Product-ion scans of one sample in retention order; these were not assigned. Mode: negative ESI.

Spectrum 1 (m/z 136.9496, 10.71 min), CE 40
55.0040 (int. 22)
62.9238 (int. 22)
78.9590 (int. 100)
136.9494 (int. 29)

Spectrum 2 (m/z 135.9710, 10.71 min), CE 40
72.0294 (int. 43)
119.8637 (int. 49)
123.9019 (int. 47)
135.9709 (int. 100)

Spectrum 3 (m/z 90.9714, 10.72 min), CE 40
59.9671 (int. 7)
74.9908 (int. 100)
75.9624 (int. 3)
90.9713 (int. 2)

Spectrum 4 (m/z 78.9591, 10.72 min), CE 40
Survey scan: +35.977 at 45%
78.9187 (int. 1)
78.9591 (int. 100)

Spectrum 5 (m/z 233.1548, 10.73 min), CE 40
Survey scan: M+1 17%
78.9590 (int. 8)
96.9695 (int. 6)
103.0289 (int. 2)
115.9204 (int. 4)
166.8317 (int. 3)
214.9144 (int. 3)
233.1550 (int. 100)

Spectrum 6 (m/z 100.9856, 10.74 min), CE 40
50.9123 (int. 34)
56.9954 (int. 52)
73.0294 (int. 100)

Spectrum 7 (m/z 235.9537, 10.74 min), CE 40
61.9883 (int. 100)
78.9593 (int. 8)
115.0035 (int. 6)
191.8488 (int. 13)
221.1503 (int. 40)
233.8425 (int. 6)

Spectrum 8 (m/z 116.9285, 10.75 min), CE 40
50.2208 (int. 2)
51.0338 (int. 2)
51.9652 (int. 2)
100.1474 (int. 3)
100.9259 (int. 100)

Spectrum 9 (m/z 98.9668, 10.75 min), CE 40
55.2818 (int. 27)
80.9633 (int. 100)

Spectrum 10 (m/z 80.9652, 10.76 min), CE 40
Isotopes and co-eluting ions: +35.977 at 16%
62.9646 (int. 3)
78.9590 (int. 71)
80.9652 (int. 100)

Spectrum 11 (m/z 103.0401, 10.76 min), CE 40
51.6341 (int. 92)
74.2633 (int. 88)
90.6652 (int. 100)

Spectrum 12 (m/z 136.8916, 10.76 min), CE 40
78.9591 (int. 17)
79.9430 (int. 6)
136.8916 (int. 100)

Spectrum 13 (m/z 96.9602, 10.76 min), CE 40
78.9591 (int. 100)
96.9603 (int. 5)

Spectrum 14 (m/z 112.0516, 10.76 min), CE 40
64.1365 (int. 13)
101.9464 (int. 13)
112.0516 (int. 100)

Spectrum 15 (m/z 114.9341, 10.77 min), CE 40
71.0504 (int. 2)
97.9314 (int. 32)
114.9341 (int. 100)

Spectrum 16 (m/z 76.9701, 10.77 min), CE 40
59.9671 (int. 2)
59.9852 (int. 1)
70.0256 (int. 1)
76.9701 (int. 100)

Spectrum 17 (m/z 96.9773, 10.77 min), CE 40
78.9591 (int. 100)

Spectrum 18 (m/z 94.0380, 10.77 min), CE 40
66.0348 (int. 6)
76.9702 (int. 20)
94.0378 (int. 100)

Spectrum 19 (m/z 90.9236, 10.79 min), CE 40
59.9671 (int. 7)
74.9908 (int. 100)
90.9238 (int. 16)

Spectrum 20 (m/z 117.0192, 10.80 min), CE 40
99.9258 (int. 100)

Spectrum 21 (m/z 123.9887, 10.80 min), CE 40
77.8852 (int. 72)
79.9568 (int. 68)
94.0299 (int. 100)
96.0455 (int. 82)

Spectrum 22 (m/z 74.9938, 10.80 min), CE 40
51.2427 (int. 7)
59.9672 (int. 75)
67.0529 (int. 7)
70.6653 (int. 7)
74.9903 (int. 34)
74.9946 (int. 100)

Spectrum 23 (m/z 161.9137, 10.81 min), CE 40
115.9207 (int. 100)
161.9139 (int. 17)

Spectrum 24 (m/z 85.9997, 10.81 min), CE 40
65.0608 (int. 5)
83.7967 (int. 5)
85.9996 (int. 100)

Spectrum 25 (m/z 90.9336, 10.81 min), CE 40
59.9671 (int. 8)
74.9907 (int. 100)
75.9620 (int. 2)
90.9335 (int. 37)

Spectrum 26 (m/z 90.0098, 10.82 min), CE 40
52.9875 (int. 2)
73.5952 (int. 3)
90.0098 (int. 100)

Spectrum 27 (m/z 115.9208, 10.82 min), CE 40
50.8987 (int. 8)
94.9628 (int. 7)
99.9260 (int. 72)
115.9207 (int. 100)

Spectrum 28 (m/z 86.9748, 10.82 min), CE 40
58.7774 (int. 5)
62.7333 (int. 5)
78.9591 (int. 100)
79.1577 (int. 5)

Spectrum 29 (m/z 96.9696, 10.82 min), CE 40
78.9591 (int. 100)
96.9696 (int. 15)

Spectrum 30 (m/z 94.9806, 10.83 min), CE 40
66.5293 (int. 3)
73.4193 (int. 3)
77.9696 (int. 100)
78.9592 (int. 4)

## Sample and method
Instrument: Thermo Q Exactive HF-X Orbitrap
Study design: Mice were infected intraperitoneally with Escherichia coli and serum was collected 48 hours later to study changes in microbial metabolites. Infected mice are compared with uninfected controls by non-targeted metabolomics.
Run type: pooled QC
Method: negative ion data-dependent MS/MS
This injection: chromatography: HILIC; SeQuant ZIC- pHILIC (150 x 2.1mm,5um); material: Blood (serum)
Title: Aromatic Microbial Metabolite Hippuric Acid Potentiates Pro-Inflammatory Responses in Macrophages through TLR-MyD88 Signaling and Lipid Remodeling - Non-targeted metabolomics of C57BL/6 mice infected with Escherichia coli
